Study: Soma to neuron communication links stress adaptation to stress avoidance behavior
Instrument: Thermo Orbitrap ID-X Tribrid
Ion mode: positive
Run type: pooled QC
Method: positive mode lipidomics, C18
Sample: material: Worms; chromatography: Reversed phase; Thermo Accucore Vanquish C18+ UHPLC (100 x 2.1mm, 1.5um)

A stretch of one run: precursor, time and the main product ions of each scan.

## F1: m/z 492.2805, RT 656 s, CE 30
1) [53.8994,73.24%]
2) [80.9314,78.12%]
3) [84.0312,83.20%]
4) [99.0446,100.00%]
5) [107.0721,78.37%]

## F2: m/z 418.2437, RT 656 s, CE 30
1) [53.7842,85.06%]
2) [65.1616,78.61%]
3) [97.0642,100.00%]
4) [117.1993,89.84%]
5) [131.4843,84.42%]
6) [194.9360,87.99%]

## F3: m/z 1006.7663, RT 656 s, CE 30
1) [166.1593,8.01%]
2) [184.1691,46.07%]
3) [202.1082,8.92%]
4) [302.1974,8.76%]
5) [340.3208,71.39%]
6) [385.2700,12.57%]
7) [623.4988,25.07%]
8) [705.5795,13.70%]
9) [906.6807,7.22%]
10) [1006.7664,100.00%]

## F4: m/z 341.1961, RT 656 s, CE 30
1) [169.6038,100.00%]
2) [315.2809,99.61%]

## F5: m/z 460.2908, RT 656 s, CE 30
1) [119.0853,68.90%]
2) [136.0382,72.31%]
3) [159.0641,100.00%]
4) [222.1689,81.15%]
5) [403.4847,71.97%]

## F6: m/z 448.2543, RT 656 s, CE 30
1) [50.1273,81.59%]
2) [53.3666,72.31%]
3) [88.1122,100.00%]
4) [107.5314,81.01%]
5) [118.4431,73.14%]

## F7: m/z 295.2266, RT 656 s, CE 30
1) [63.1681,100.00%]
2) [71.3819,86.08%]
3) [138.8705,85.38%]

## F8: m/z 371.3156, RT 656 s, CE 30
1) [65.9524,37.16%]
2) [115.7288,38.77%]
3) [129.0547,100.00%]
4) [134.7229,35.91%]
5) [271.4344,38.16%]

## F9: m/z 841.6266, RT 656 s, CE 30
1) [146.9815,62.79%]
2) [184.0730,34.08%]
3) [263.8391,4.05%]
4) [353.3030,5.38%]
5) [637.5196,12.41%]
6) [659.5008,100.00%]
7) [783.4892,29.15%]

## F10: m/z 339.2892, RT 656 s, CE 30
1) [51.1261,100.00%]
2) [81.6785,89.60%]
3) [84.3407,72.85%]
4) [143.9938,83.06%]
5) [183.6740,82.76%]
6) [257.6394,97.51%]

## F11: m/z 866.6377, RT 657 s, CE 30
1) [184.0731,100.00%]
2) [808.5831,6.06%]

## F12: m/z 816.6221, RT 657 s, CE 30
1) [184.0730,100.00%]
2) [758.5684,5.31%]

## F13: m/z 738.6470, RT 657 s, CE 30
1) [184.0732,100.00%]

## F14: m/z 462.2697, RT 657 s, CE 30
1) [56.7115,86.82%]
2) [59.6918,94.63%]
3) [88.1120,95.61%]
4) [99.4804,97.80%]
5) [168.8493,100.00%]
6) [183.6466,90.87%]
7) [402.4378,94.38%]

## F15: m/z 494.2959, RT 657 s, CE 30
1) [69.6031,94.29%]
2) [77.2187,87.70%]
3) [87.6049,100.00%]
4) [148.2882,98.00%]

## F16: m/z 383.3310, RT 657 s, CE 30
1) [50.5795,17.98%]
2) [51.2702,17.54%]
3) [272.3327,19.86%]
4) [323.4736,17.93%]
5) [383.3284,100.00%]

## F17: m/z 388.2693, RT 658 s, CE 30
1) [56.2078,79.88%]
2) [64.8459,90.19%]
3) [130.3677,97.90%]
4) [131.7126,86.47%]
5) [187.2423,84.42%]
6) [268.2718,100.00%]
7) [344.4740,88.23%]

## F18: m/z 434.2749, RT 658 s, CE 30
1) [52.8763,72.56%]
2) [54.3291,71.97%]
3) [58.2286,80.62%]
4) [60.1019,71.09%]
5) [70.6623,100.00%]
6) [129.5969,71.48%]
7) [151.0529,76.61%]

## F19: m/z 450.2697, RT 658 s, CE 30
1) [72.7964,91.50%]
2) [83.0338,100.00%]
3) [83.5111,98.00%]

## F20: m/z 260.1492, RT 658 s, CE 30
1) [112.3311,100.00%]
2) [199.7645,79.74%]
3) [241.2848,80.27%]

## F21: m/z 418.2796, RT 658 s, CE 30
1) [55.5231,77.34%]
2) [64.7606,95.41%]
3) [69.1087,79.49%]
4) [88.1114,100.00%]
5) [93.4816,90.92%]
6) [94.9204,81.45%]
7) [201.0757,84.67%]
8) [240.5209,77.83%]

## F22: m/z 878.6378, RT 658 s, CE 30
1) [184.0731,100.00%]
2) [820.5837,6.20%]

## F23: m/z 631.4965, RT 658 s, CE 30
1) [278.2712,9.24%]
2) [418.2524,15.47%]
3) [474.3129,100.00%]
4) [530.3766,99.85%]
5) [531.3791,11.98%]
6) [586.4363,58.64%]

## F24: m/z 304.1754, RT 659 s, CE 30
1) [210.7847,67.48%]
2) [214.0822,73.14%]
3) [262.0415,100.00%]
4) [289.9862,89.40%]

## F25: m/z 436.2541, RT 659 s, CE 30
1) [53.8938,54.30%]
2) [140.3464,47.92%]
3) [149.0236,100.00%]
4) [388.3393,50.05%]
5) [389.6017,48.49%]

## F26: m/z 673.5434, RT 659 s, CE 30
1) [88.1119,100.00%]
2) [101.3397,4.27%]
3) [416.5569,4.08%]
4) [610.4930,4.25%]

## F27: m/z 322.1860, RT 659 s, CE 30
1) [52.1376,94.53%]
2) [141.4523,99.56%]
3) [144.7875,79.64%]
4) [243.1812,88.92%]
5) [278.2477,100.00%]

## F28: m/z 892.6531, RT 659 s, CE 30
1) [184.0728,100.00%]
2) [252.1399,18.70%]
3) [259.3110,21.36%]
4) [274.9360,19.58%]
5) [476.4408,22.18%]
6) [681.7621,21.88%]

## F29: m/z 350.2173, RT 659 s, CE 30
1) [51.9417,94.82%]
2) [56.0096,89.84%]
3) [61.9179,94.68%]
4) [103.8592,98.00%]
5) [159.8721,94.43%]
6) [224.0269,97.71%]
7) [252.1023,94.09%]
8) [270.2706,91.70%]
9) [286.0600,89.36%]
10) [328.1338,100.00%]

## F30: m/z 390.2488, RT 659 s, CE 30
1) [88.1123,12.65%]
2) [149.0231,100.00%]
3) [177.9379,12.55%]
4) [177.9596,15.31%]
5) [376.2554,12.82%]

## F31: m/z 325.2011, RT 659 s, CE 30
1) [58.5771,57.57%]
2) [115.8017,56.01%]
3) [121.1008,100.00%]
4) [129.7818,50.29%]
5) [140.1561,50.15%]

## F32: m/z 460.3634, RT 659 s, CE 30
1) [159.0657,100.00%]
2) [350.1773,61.23%]
3) [381.3064,71.44%]
4) [387.4348,76.37%]

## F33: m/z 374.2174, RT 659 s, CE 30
1) [88.1119,100.00%]
2) [89.9482,74.37%]
3) [96.0261,72.90%]
4) [150.8154,74.90%]
5) [155.1824,72.61%]

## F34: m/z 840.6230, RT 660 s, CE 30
1) [126.9358,18.73%]
2) [184.0730,100.00%]
3) [525.3253,24.88%]
4) [635.5499,20.25%]
5) [683.7042,21.39%]

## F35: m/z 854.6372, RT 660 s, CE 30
1) [128.8565,12.83%]
2) [184.0731,100.00%]
3) [193.8291,11.10%]
4) [203.8774,12.60%]
5) [243.1664,12.30%]
6) [270.2715,12.84%]
7) [320.8450,12.49%]

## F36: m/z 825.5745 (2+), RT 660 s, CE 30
1) [184.0731,100.00%]
2) [185.0757,23.93%]
3) [186.0784,14.14%]
4) [518.3604,4.49%]
5) [647.5049,9.47%]
6) [650.3215,4.52%]
7) [659.5006,10.74%]
8) [820.5920,4.64%]
9) [830.5634,4.31%]
10) [842.5723,6.12%]

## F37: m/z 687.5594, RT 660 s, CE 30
1) [78.1061,7.82%]
2) [80.0651,7.81%]
3) [102.1275,100.00%]
4) [308.1118,9.08%]
5) [331.2938,8.42%]

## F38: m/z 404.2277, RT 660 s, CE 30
1) [75.0115,81.10%]
2) [76.0145,90.33%]
3) [80.1150,91.41%]
4) [88.1123,95.36%]
5) [120.9234,100.00%]
6) [235.9368,92.82%]
7) [378.4212,99.37%]

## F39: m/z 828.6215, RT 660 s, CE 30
1) [132.6255,21.30%]
2) [164.6604,19.90%]
3) [178.5627,18.04%]
4) [184.0738,100.00%]
5) [219.6951,21.90%]
6) [688.5633,21.15%]

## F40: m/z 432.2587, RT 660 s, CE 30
1) [53.0363,67.14%]
2) [77.8775,75.73%]
3) [88.1118,100.00%]
4) [100.9756,87.01%]
5) [150.8775,80.57%]
6) [263.0114,81.69%]
7) [415.7034,74.02%]

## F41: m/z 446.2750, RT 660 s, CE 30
1) [83.9820,95.65%]
2) [184.1044,75.24%]
3) [224.9559,100.00%]
4) [325.1706,86.04%]

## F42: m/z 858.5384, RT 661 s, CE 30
1) [123.0022,16.78%]
2) [162.9554,100.00%]
3) [265.1719,27.25%]
4) [352.3241,22.91%]
5) [400.6707,18.75%]
6) [711.3040,20.18%]
7) [799.4705,68.99%]

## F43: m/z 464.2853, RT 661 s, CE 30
1) [58.3857,72.27%]
2) [63.6868,67.29%]
3) [192.9548,82.67%]
4) [200.9226,100.00%]
5) [233.4831,76.76%]
6) [277.9194,70.46%]
7) [289.6098,77.05%]

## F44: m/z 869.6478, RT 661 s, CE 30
1) [131.9528,51.12%]
2) [184.0736,100.00%]
3) [348.1297,53.08%]
4) [619.4564,60.99%]

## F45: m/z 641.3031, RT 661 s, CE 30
1) [79.6531,80.27%]
2) [234.6745,100.00%]
3) [251.0814,85.11%]
4) [315.1724,95.41%]
5) [361.2872,88.33%]

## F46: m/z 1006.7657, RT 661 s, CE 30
1) [184.1703,82.13%]
2) [236.2686,58.45%]
3) [246.9946,54.64%]
4) [340.3195,66.70%]
5) [404.1478,54.98%]
6) [737.5057,63.28%]
7) [832.9401,64.60%]
8) [1006.7707,100.00%]

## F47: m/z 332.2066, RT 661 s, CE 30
1) [52.3449,82.28%]
2) [61.0385,81.05%]
3) [81.5349,88.53%]
4) [151.7391,72.02%]
5) [155.9646,74.56%]
6) [163.0057,75.73%]
7) [171.7512,100.00%]

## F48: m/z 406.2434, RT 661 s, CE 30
1) [90.9199,90.62%]
2) [121.9226,96.73%]
3) [158.1072,94.34%]
4) [313.8379,100.00%]

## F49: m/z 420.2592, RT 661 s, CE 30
1) [54.1334,87.65%]
2) [75.4595,84.23%]
3) [104.9341,99.22%]
4) [112.4697,78.37%]
5) [112.7020,97.07%]
6) [186.5540,89.26%]
7) [286.2031,96.88%]
8) [333.5408,100.00%]

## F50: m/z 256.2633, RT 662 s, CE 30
1) [68.4827,20.81%]
2) [87.2899,21.88%]
3) [88.3699,21.08%]
4) [104.7250,25.05%]
5) [129.2386,19.59%]
6) [153.2287,23.18%]
7) [256.2639,100.00%]

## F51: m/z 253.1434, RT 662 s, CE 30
1) [55.2261,100.00%]
2) [82.9514,89.16%]
3) [92.5577,78.61%]
4) [94.8642,92.24%]
5) [103.1901,90.38%]
6) [141.9322,93.51%]

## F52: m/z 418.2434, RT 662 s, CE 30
1) [69.6060,90.48%]
2) [79.0667,79.44%]
3) [102.2174,86.18%]
4) [151.2132,100.00%]
5) [264.7636,76.81%]

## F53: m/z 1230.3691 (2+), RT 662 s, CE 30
1) [184.0732,100.00%]
2) [193.9016,16.49%]
3) [321.9413,17.29%]
4) [528.2117,18.32%]
5) [2121.6936,18.65%]

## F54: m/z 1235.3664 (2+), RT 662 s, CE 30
1) [184.0732,100.00%]
2) [524.3123,6.16%]
3) [659.5015,21.55%]
4) [771.4818,5.84%]
5) [783.4880,18.66%]
6) [820.5874,11.85%]
7) [821.5933,5.82%]
8) [830.5569,11.10%]
9) [842.5613,8.40%]
10) [1011.3768,6.12%]

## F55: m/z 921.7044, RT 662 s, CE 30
1) [184.0737,100.00%]
2) [190.1787,31.15%]
3) [223.7615,28.30%]
4) [365.8480,31.03%]
5) [895.1769,30.69%]

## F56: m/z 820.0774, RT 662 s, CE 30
1) [184.0733,100.00%]

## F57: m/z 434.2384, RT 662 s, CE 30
1) [72.0513,83.64%]
2) [163.9621,89.06%]
3) [255.1959,100.00%]
4) [272.7515,93.16%]
5) [411.4450,95.21%]

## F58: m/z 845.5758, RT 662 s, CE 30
1) [184.0741,100.00%]
2) [200.1207,36.60%]
3) [314.9647,36.57%]
4) [473.5572,37.62%]

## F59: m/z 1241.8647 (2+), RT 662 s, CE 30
1) [184.0731,100.00%]
2) [524.3133,13.62%]
3) [659.5040,19.91%]
4) [660.5098,9.41%]
5) [783.4917,19.32%]
6) [784.4962,8.02%]
7) [820.5836,10.79%]
8) [821.5961,6.00%]
9) [842.5687,28.20%]
10) [843.5663,12.49%]

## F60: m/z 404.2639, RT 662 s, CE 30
1) [95.3588,91.06%]
2) [123.6007,96.78%]
3) [168.5378,90.38%]
4) [303.4211,100.00%]

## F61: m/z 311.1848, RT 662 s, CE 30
1) [62.9186,97.27%]
2) [66.1971,100.00%]
3) [97.9871,89.94%]

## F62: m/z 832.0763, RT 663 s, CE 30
1) [146.9816,32.28%]
2) [184.0730,100.00%]
3) [518.3621,5.95%]
4) [524.3121,9.17%]
5) [648.5024,28.74%]
6) [649.5078,8.54%]
7) [659.5035,18.38%]
8) [660.5070,8.37%]
9) [772.4991,8.13%]
10) [783.4918,7.22%]

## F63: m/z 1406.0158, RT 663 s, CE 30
1) [184.0738,100.00%]
2) [185.8590,54.00%]
3) [253.1947,48.51%]
4) [272.0303,53.96%]
5) [316.1630,53.08%]
6) [889.0030,57.52%]
7) [1214.6930,51.61%]

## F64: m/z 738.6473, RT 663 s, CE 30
1) [184.0730,100.00%]
2) [215.0280,4.38%]
3) [334.5964,4.76%]

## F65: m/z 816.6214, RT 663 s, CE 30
1) [95.4379,20.84%]
2) [113.5410,22.29%]
3) [113.5511,21.33%]
4) [117.1953,20.75%]
5) [169.9345,24.58%]
6) [184.0738,100.00%]
7) [317.6660,26.88%]

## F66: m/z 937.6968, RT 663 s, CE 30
1) [184.0731,100.00%]
2) [300.0147,5.04%]
3) [301.0113,6.02%]
4) [518.3598,5.00%]
5) [524.3133,7.56%]
6) [820.5800,7.22%]

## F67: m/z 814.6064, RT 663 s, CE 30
1) [157.3299,37.26%]
2) [184.0740,100.00%]
3) [294.0946,34.81%]
4) [587.4965,36.89%]

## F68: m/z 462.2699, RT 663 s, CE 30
1) [54.5913,97.36%]
2) [90.7253,100.00%]
3) [125.1263,98.83%]
4) [274.1057,95.85%]

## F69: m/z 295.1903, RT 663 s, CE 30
1) [60.2734,97.02%]
2) [67.7988,99.17%]
3) [70.3970,100.00%]
4) [74.5711,98.44%]
5) [224.1764,99.32%]

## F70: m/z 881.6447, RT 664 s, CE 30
1) [99.7473,28.10%]
2) [102.7595,25.00%]
3) [184.0735,100.00%]
4) [208.6743,27.44%]
5) [305.7432,27.08%]
6) [723.4353,26.51%]

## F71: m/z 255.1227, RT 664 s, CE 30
1) [50.7206,80.08%]
2) [85.6455,81.59%]
3) [90.0026,77.78%]
4) [96.8616,77.39%]
5) [122.4039,86.77%]
6) [129.8105,85.60%]
7) [133.7467,84.81%]
8) [171.5312,81.64%]
9) [223.5445,100.00%]
10) [237.0318,84.62%]

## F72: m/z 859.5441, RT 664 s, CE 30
1) [126.9182,58.59%]
2) [162.9556,100.00%]
3) [764.1257,50.88%]
4) [800.4760,93.70%]
5) [808.4406,52.93%]

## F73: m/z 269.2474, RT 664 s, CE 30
1) [68.8943,92.04%]
2) [84.0790,91.55%]
3) [101.8876,86.87%]
4) [109.1007,100.00%]

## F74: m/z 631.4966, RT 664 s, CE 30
1) [100.1000,42.60%]
2) [204.2379,44.70%]
3) [474.3127,100.00%]
4) [530.3752,98.78%]
5) [586.4422,49.44%]

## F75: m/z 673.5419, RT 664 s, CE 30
1) [81.4194,37.33%]
2) [88.1119,100.00%]
3) [149.3804,44.07%]
4) [165.0824,34.91%]
5) [309.6041,35.47%]
6) [319.4043,36.99%]

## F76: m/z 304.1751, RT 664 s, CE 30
1) [56.0705,100.00%]
2) [105.8708,96.48%]

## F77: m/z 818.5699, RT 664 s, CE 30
1) [86.0965,29.05%]
2) [90.9053,8.87%]
3) [100.9539,10.34%]
4) [126.9961,8.89%]
5) [133.9223,8.47%]
6) [146.9817,81.84%]
7) [184.0732,88.33%]
8) [613.5193,23.52%]
9) [635.5013,100.00%]
10) [759.4973,44.12%]

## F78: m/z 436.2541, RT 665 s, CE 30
1) [55.5499,52.64%]
2) [60.0402,57.03%]
3) [68.4883,51.46%]
4) [149.0231,100.00%]
5) [205.4812,58.20%]
6) [264.1912,57.96%]

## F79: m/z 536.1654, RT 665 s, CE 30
1) [110.9164,10.75%]
2) [149.0447,40.89%]
3) [153.8596,11.27%]
4) [224.1314,11.38%]
5) [281.0523,33.18%]
6) [299.0602,100.00%]
7) [344.9772,15.33%]
8) [415.0386,19.64%]

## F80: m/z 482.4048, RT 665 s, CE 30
1) [89.0596,100.00%]
2) [133.0861,69.48%]
3) [283.1742,55.18%]
4) [320.1607,41.43%]

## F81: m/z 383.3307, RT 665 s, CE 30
1) [57.4002,20.53%]
2) [57.4827,19.97%]
3) [65.2570,21.44%]
4) [70.0712,23.17%]
5) [86.1758,19.40%]
6) [252.6738,20.68%]
7) [252.9976,22.92%]
8) [383.3310,100.00%]

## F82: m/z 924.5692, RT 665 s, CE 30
1) [119.0721,19.70%]
2) [146.9820,26.95%]
3) [184.0738,32.54%]
4) [216.2348,22.08%]
5) [373.9022,19.78%]
6) [391.8575,20.79%]
7) [444.3536,20.36%]
8) [659.4969,100.00%]
9) [783.5007,28.66%]
10) [842.5699,47.80%]

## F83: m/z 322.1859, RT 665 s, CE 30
1) [59.5074,87.65%]
2) [65.3172,81.40%]
3) [97.5810,100.00%]
4) [111.5517,82.71%]
5) [117.5754,88.18%]
6) [132.6224,81.59%]
7) [158.2558,78.66%]
8) [178.6225,89.45%]
9) [297.5558,83.79%]

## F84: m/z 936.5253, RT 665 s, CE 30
1) [100.8703,15.19%]
2) [184.0545,14.94%]
3) [184.0741,45.04%]
4) [206.0820,17.72%]
5) [232.9116,14.81%]
6) [300.0129,100.00%]
7) [382.3566,14.43%]
8) [518.3657,36.23%]
9) [524.3126,34.08%]
10) [542.6573,18.98%]

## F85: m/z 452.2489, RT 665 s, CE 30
1) [52.2069,91.46%]
2) [87.4694,99.71%]
3) [94.1670,97.61%]
4) [123.5501,94.73%]
5) [192.8262,98.10%]
6) [250.6506,100.00%]
7) [284.7102,90.14%]

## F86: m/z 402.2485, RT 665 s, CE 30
1) [57.8921,91.11%]
2) [67.3765,86.28%]
3) [88.1122,100.00%]
4) [124.3737,92.87%]
5) [138.6644,78.76%]
6) [230.7755,89.79%]

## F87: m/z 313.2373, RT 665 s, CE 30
1) [53.4472,89.45%]
2) [81.7709,85.45%]
3) [88.2700,86.77%]
4) [119.1227,83.74%]
5) [119.3589,81.59%]
6) [182.2132,100.00%]
7) [291.2322,92.48%]

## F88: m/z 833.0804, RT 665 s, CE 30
1) [146.9818,19.59%]
2) [184.0734,100.00%]
3) [185.0778,6.74%]
4) [518.3657,5.08%]
5) [524.3127,6.74%]
6) [649.5156,12.26%]
7) [659.5038,5.60%]
8) [660.4996,10.35%]
9) [784.4960,8.16%]

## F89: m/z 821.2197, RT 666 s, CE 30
1) [184.0733,100.00%]
2) [185.0764,4.29%]

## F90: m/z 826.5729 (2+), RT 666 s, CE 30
1) [151.9462,10.97%]
2) [184.0731,100.00%]
3) [185.0774,11.07%]
4) [186.0770,13.99%]
5) [223.7724,11.91%]
6) [501.5212,12.89%]
7) [665.5823,12.16%]

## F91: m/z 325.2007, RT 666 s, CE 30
1) [63.9802,80.03%]
2) [165.9712,100.00%]
3) [304.2536,71.53%]
4) [305.7685,90.19%]

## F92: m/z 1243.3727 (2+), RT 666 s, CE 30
1) [184.0734,100.00%]
2) [227.0692,14.73%]
3) [381.5730,14.42%]
4) [421.0755,13.09%]
5) [468.2182,13.64%]
6) [524.3153,29.71%]
7) [525.3188,14.60%]
8) [659.5006,21.36%]
9) [660.5060,24.30%]
10) [1500.8822,16.28%]

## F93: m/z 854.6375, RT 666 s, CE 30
1) [130.8708,5.86%]
2) [180.8148,5.87%]
3) [184.0731,100.00%]
4) [211.8429,5.91%]
5) [230.9618,6.00%]
6) [341.2108,6.00%]
7) [427.3409,6.81%]
8) [634.6923,6.81%]
9) [733.7158,7.04%]

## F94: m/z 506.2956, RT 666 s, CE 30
1) [79.9925,91.46%]
2) [173.1738,87.30%]
3) [351.9269,100.00%]
4) [456.3390,88.23%]

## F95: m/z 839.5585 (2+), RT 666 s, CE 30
1) [184.0732,62.94%]
2) [323.4596,31.32%]
3) [518.3638,89.50%]
4) [524.3143,100.00%]
5) [710.3451,35.23%]

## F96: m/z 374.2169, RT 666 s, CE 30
1) [61.7870,96.58%]
2) [67.5474,100.00%]
3) [116.8700,85.16%]
4) [118.3308,93.07%]
5) [134.1344,94.97%]
6) [134.6995,97.71%]

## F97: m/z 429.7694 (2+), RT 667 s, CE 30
1) [199.6959,38.26%]
2) [258.2542,38.01%]
3) [316.5015,37.35%]
4) [341.1798,100.00%]
5) [518.3576,44.63%]
6) [795.0555,44.65%]

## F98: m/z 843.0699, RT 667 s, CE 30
1) [146.9816,64.06%]
2) [353.3041,7.51%]
3) [487.2214,5.15%]
4) [637.5176,9.14%]
5) [638.5199,4.36%]
6) [659.5004,100.00%]
7) [660.5042,46.17%]
8) [783.4924,26.71%]
9) [784.4955,14.15%]

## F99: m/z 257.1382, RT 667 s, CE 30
1) [51.2173,86.94%]
2) [60.5674,83.62%]
3) [70.7415,100.00%]
4) [75.4969,90.75%]
5) [76.5880,86.31%]
6) [97.2044,83.25%]

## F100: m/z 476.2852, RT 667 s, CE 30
1) [80.6931,91.65%]
2) [199.8861,97.61%]
3) [357.4929,100.00%]
4) [393.1987,97.12%]
